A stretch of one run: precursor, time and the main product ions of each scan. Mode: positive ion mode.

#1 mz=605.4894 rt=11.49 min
129.0353 (18%) | 226.9463 (31%) | 282.3240 (25%) | 336.9254 (37%) | 430.9133 (24%) | 587.4728 (20%) | 602.4626 (20%) | 603.4199 (100%) | 603.4601 (66%) | 603.5349 (18%).

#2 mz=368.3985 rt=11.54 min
102.0895 (41%) | 186.1893 (39%) | 237.1665 (41%) | 255.2090 (41%) | 256.2554 (41%) | 257.2829 (51%) | 283.2565 (40%) | 312.3284 (100%) | 324.3272 (39%) | 329.1296 (39%).

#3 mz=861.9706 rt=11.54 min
146.1187 (18%) | 158.9601 (10%) | 186.9881 (7%) | 211.0579 (8%) | 226.9525 (13%) | 228.9515 (8%) | 494.5613 (100%) | 495.5691 (29%) | 496.5709 (10%) | 660.8008 (9%).

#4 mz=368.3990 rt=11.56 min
130.1605 (88%) | 185.8903 (81%) | 186.1943 (75%) | 234.8887 (90%) | 241.1861 (69%) | 243.1062 (100%) | 283.2666 (73%) | 289.1823 (77%) | 302.1441 (69%) | 312.3315 (85%).

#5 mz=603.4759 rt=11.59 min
158.9610 (52%) | 226.9491 (100%) | 313.2584 (32%) | 362.9212 (43%) | 498.9074 (43%) | 538.6398 (29%) | 566.8751 (43%) | 600.4800 (29%) | 601.3582 (33%) | 601.4600 (40%).

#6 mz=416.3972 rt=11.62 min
178.8470 (77%) | 226.9518 (71%) | 275.2856 (57%) | 317.2067 (68%) | 346.6595 (58%) | 368.3922 (62%) | 386.1689 (66%) | 414.1719 (86%) | 414.2796 (60%) | 414.3183 (100%).

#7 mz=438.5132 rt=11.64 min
132.9816 (68%) | 252.8680 (70%) | 256.8712 (64%) | 301.1672 (75%) | 310.2440 (88%) | 324.8650 (65%) | 346.7919 (59%) | 371.1553 (100%) | 389.1811 (74%) | 395.4090 (62%).

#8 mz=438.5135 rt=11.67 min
106.9105 (35%) | 158.9522 (38%) | 168.9426 (38%) | 219.0714 (37%) | 226.9528 (33%) | 286.3120 (37%) | 301.1859 (37%) | 371.1606 (100%) | 394.3927 (36%) | 395.4086 (35%).

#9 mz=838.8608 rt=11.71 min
158.9631 (10%) | 226.9519 (100%) | 227.9598 (12%) | 362.9246 (25%) | 430.9173 (43%) | 566.8901 (39%) | 634.8772 (20%) | 702.8649 (38%) | 770.8510 (16%) | 838.8506 (11%).

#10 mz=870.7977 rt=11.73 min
158.9665 (26%) | 226.9500 (100%) | 362.9321 (20%) | 394.3973 (16%) | 403.2067 (11%) | 430.9145 (31%) | 456.2314 (11%) | 499.9102 (12%) | 522.5955 (13%) | 868.5850 (13%).

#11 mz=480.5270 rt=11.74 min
158.9608 (39%) | 221.8476 (39%) | 228.2372 (82%) | 228.2665 (52%) | 256.2648 (100%) | 257.2606 (41%) | 355.2125 (48%) | 445.2952 (39%) | 463.8237 (38%) | 464.5269 (46%).

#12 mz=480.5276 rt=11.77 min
151.1498 (45%) | 175.9547 (49%) | 218.9307 (49%) | 226.9445 (65%) | 228.2386 (50%) | 238.2590 (41%) | 256.2613 (100%) | 284.2918 (41%) | 347.1778 (43%) | 351.7053 (46%).

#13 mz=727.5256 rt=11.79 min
226.9519 (64%) | 362.9287 (27%) | 592.8105 (26%) | 612.3705 (41%) | 613.3826 (29%) | 685.4373 (100%) | 686.4418 (36%) | 687.4489 (32%) | 725.0203 (31%) | 725.5179 (29%).

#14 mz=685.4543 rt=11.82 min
226.9508 (100%) | 244.9146 (63%) | 279.1410 (60%) | 301.2033 (63%) | 327.0635 (60%) | 455.2618 (69%) | 546.7731 (61%) | 571.2682 (68%) | 619.4540 (61%) | 683.4986 (79%).

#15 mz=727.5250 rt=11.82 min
155.0739 (6%) | 158.9659 (7%) | 226.9489 (8%) | 592.8202 (7%) | 612.3774 (9%) | 613.3715 (7%) | 685.4391 (100%) | 686.0357 (7%) | 686.4419 (75%) | 687.4465 (18%).

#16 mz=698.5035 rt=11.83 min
158.9650 (23%) | 226.9541 (100%) | 362.9295 (22%) | 376.2361 (10%) | 430.9124 (43%) | 433.9226 (10%) | 498.9029 (14%) | 561.1059 (12%) | 566.8944 (21%) | 629.4900 (10%).

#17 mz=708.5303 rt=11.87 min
226.9514 (17%) | 439.2013 (17%) | 495.2630 (100%) | 496.2655 (32%) | 551.3262 (37%) | 552.3314 (21%) | 607.3870 (23%) | 608.3878 (13%) | 663.4503 (60%) | 664.4465 (29%).

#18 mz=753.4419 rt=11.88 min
158.9598 (13%) | 226.9499 (36%) | 567.4352 (11%) | 685.4296 (100%) | 686.4344 (38%) | 709.3790 (29%) | 710.3790 (24%) | 711.3792 (34%) | 712.3740 (19%) | 749.5227 (12%).

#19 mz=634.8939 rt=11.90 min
158.9655 (62%) | 226.9521 (100%) | 294.9299 (13%) | 362.9258 (54%) | 363.9213 (13%) | 430.9171 (47%) | 483.5125 (13%) | 492.4089 (14%) | 498.8984 (18%) | 565.4710 (19%).

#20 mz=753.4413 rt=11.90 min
158.9573 (9%) | 226.9511 (16%) | 498.9062 (10%) | 685.4327 (100%) | 686.4392 (61%) | 687.4420 (27%) | 694.3660 (10%) | 709.3861 (20%) | 710.3733 (16%) | 711.3843 (20%).

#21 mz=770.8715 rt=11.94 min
158.9649 (35%) | 226.9512 (100%) | 325.7284 (8%) | 362.9279 (21%) | 363.9301 (11%) | 430.9157 (32%) | 498.9023 (44%) | 566.8903 (28%) | 634.8760 (13%) | 768.8164 (8%).

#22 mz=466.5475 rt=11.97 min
158.9634 (100%) | 226.9522 (53%) | 236.0288 (30%) | 296.3241 (31%) | 336.1181 (27%) | 362.9354 (29%) | 389.2144 (30%) | 422.9592 (30%) | 430.9142 (48%) | 448.4378 (28%).

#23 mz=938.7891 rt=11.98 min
158.9652 (17%) | 226.9517 (100%) | 277.1404 (13%) | 277.1819 (28%) | 313.0175 (14%) | 362.9294 (16%) | 498.8960 (36%) | 566.8914 (23%) | 634.8743 (24%) | 702.8502 (13%).

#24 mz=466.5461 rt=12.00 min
158.9645 (74%) | 226.9484 (100%) | 242.2869 (81%) | 256.2949 (70%) | 271.3176 (89%) | 283.1165 (67%) | 323.0354 (79%) | 386.3095 (74%) | 389.7044 (74%) | 464.5086 (77%).

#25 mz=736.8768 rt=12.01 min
158.9619 (16%) | 226.9499 (100%) | 362.9244 (16%) | 430.9101 (64%) | 450.4957 (8%) | 498.8994 (22%) | 566.8884 (34%) | 634.8682 (12%) | 733.4384 (9%) | 733.5369 (9%).

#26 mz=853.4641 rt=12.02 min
226.9517 (36%) | 445.1415 (100%) | 446.1437 (22%) | 534.2175 (70%) | 535.2203 (17%) | 649.2912 (60%) | 650.2928 (36%) | 738.3670 (23%) | 739.3646 (24%) | 740.3782 (15%).

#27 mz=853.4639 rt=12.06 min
226.9504 (38%) | 369.2027 (19%) | 445.1381 (100%) | 446.1422 (17%) | 534.2186 (69%) | 535.2234 (49%) | 649.2922 (38%) | 650.2923 (23%) | 738.3699 (42%) | 740.3690 (17%).

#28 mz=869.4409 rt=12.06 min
158.9649 (17%) | 226.9520 (100%) | 294.9351 (19%) | 362.9214 (27%) | 430.9209 (47%) | 461.1104 (19%) | 498.9035 (27%) | 566.8913 (34%) | 665.2625 (26%) | 666.2655 (28%).

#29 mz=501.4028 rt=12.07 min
158.9660 (17%) | 226.9516 (100%) | 227.9519 (8%) | 228.9559 (11%) | 294.9329 (19%) | 295.9367 (8%) | 362.9220 (22%) | 430.9218 (7%) | 443.3606 (8%) | 499.3457 (9%).

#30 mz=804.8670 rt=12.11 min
105.0693 (13%) | 146.0533 (11%) | 146.1176 (100%) | 226.9527 (81%) | 362.9288 (41%) | 362.9773 (16%) | 430.9119 (40%) | 498.8950 (22%) | 566.8900 (15%) | 634.8692 (21%).

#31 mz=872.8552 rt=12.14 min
226.9520 (100%) | 362.9307 (22%) | 430.9134 (26%) | 461.1176 (18%) | 462.1329 (14%) | 550.1901 (21%) | 566.8942 (29%) | 665.2659 (19%) | 702.8575 (13%) | 870.4139 (15%).

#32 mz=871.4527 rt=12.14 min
158.9614 (42%) | 226.9511 (100%) | 362.9246 (19%) | 430.9115 (25%) | 461.1210 (26%) | 498.9021 (29%) | 550.1854 (20%) | 566.8938 (28%) | 665.2820 (16%) | 869.7994 (15%).

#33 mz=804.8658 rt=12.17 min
146.1187 (64%) | 226.9498 (100%) | 294.9398 (14%) | 362.9228 (26%) | 403.2765 (11%) | 430.9179 (33%) | 498.8992 (14%) | 634.8729 (16%) | 735.4674 (14%) | 801.6385 (11%).

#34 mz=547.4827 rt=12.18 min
140.9752 (29%) | 158.9632 (31%) | 226.9516 (48%) | 243.9423 (28%) | 320.8623 (32%) | 376.3341 (38%) | 490.5261 (30%) | 544.3851 (34%) | 545.2575 (36%) | 545.3758 (100%).

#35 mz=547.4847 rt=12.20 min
97.1028 (26%) | 189.0950 (34%) | 226.9518 (65%) | 242.9233 (30%) | 259.9202 (28%) | 351.7277 (30%) | 448.7142 (32%) | 505.1425 (31%) | 545.3669 (100%) | 545.4512 (35%).

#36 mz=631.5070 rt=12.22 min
158.9621 (61%) | 158.9954 (10%) | 165.0623 (11%) | 226.9498 (66%) | 280.0904 (11%) | 362.9262 (100%) | 430.9135 (61%) | 498.9027 (12%) | 577.5211 (11%) | 628.3765 (10%).

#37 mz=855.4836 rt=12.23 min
226.9523 (47%) | 445.1400 (98%) | 446.1442 (22%) | 534.2131 (100%) | 535.2179 (41%) | 649.2925 (30%) | 650.2991 (25%) | 651.3114 (42%) | 652.3029 (22%) | 740.3889 (26%).

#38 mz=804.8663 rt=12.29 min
146.1200 (33%) | 226.9522 (100%) | 362.9258 (14%) | 430.9168 (42%) | 431.9162 (18%) | 498.9020 (11%) | 566.8911 (20%) | 634.8698 (14%) | 702.8773 (13%) | 770.8729 (14%).

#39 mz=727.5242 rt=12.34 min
226.9512 (10%) | 362.9320 (7%) | 388.8433 (9%) | 685.4329 (100%) | 686.4390 (60%) | 687.4433 (6%) | 688.4445 (7%) | 723.8338 (6%) | 725.4592 (5%) | 725.6983 (6%).

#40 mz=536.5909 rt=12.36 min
98.0935 (81%) | 150.8046 (77%) | 234.9951 (69%) | 284.2940 (95%) | 287.1953 (82%) | 334.8220 (66%) | 461.7444 (61%) | 520.5363 (62%) | 533.3319 (65%) | 534.5594 (100%).

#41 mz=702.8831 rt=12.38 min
158.9638 (23%) | 226.9503 (100%) | 294.9424 (10%) | 362.9272 (52%) | 430.9150 (74%) | 498.8970 (31%) | 499.9077 (9%) | 566.8892 (12%) | 634.8750 (9%) | 669.4528 (13%).

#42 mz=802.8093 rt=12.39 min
146.1163 (18%) | 158.9632 (26%) | 226.9508 (100%) | 294.9304 (12%) | 362.9214 (27%) | 430.9122 (25%) | 498.8987 (40%) | 634.8783 (15%) | 799.6785 (26%) | 800.6683 (14%).

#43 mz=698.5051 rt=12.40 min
158.9634 (12%) | 226.9513 (100%) | 362.9266 (22%) | 364.9294 (8%) | 422.8759 (12%) | 430.9109 (32%) | 566.8845 (29%) | 634.8755 (9%) | 695.5027 (9%) | 695.7599 (9%).

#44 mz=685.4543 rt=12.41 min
149.1031 (34%) | 158.9693 (71%) | 219.0902 (37%) | 259.1303 (100%) | 260.1307 (41%) | 269.1912 (35%) | 430.9108 (50%) | 485.3562 (65%) | 541.4247 (75%) | 542.4267 (52%).

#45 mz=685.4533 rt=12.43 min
146.1400 (36%) | 158.9668 (57%) | 226.9541 (65%) | 336.9322 (31%) | 352.8907 (38%) | 362.9211 (37%) | 379.9065 (32%) | 483.8674 (34%) | 530.8427 (32%) | 541.4238 (100%).

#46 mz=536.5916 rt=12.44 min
130.1588 (36%) | 158.9684 (38%) | 226.9503 (43%) | 265.9558 (35%) | 284.2942 (100%) | 284.3407 (36%) | 340.3601 (38%) | 435.9085 (36%) | 492.5563 (39%) | 495.4183 (42%).

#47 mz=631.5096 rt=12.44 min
158.9632 (37%) | 226.9505 (100%) | 362.9262 (43%) | 420.2213 (10%) | 430.9121 (66%) | 431.9156 (19%) | 498.9043 (25%) | 499.0528 (10%) | 566.8918 (14%) | 629.9564 (17%).

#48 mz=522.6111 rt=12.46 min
136.0832 (42%) | 216.9226 (51%) | 226.9541 (85%) | 282.3180 (62%) | 313.3472 (40%) | 453.1588 (43%) | 477.3608 (41%) | 487.9634 (41%) | 519.4865 (49%) | 520.5834 (100%).

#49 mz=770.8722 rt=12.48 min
158.9658 (30%) | 226.9519 (100%) | 362.9268 (27%) | 430.9148 (53%) | 431.9206 (9%) | 498.9026 (60%) | 566.8911 (26%) | 634.8739 (35%) | 692.8275 (8%) | 702.8655 (13%).

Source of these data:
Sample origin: Cyanobacteria
Mass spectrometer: maXis
Study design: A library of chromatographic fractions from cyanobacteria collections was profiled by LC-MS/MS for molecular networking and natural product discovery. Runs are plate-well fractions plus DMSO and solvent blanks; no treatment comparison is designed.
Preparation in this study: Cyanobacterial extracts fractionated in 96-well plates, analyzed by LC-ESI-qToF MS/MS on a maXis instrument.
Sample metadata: method: LC-ESI-qToF MS/MS, maXis
Dataset: Cyanobacteria
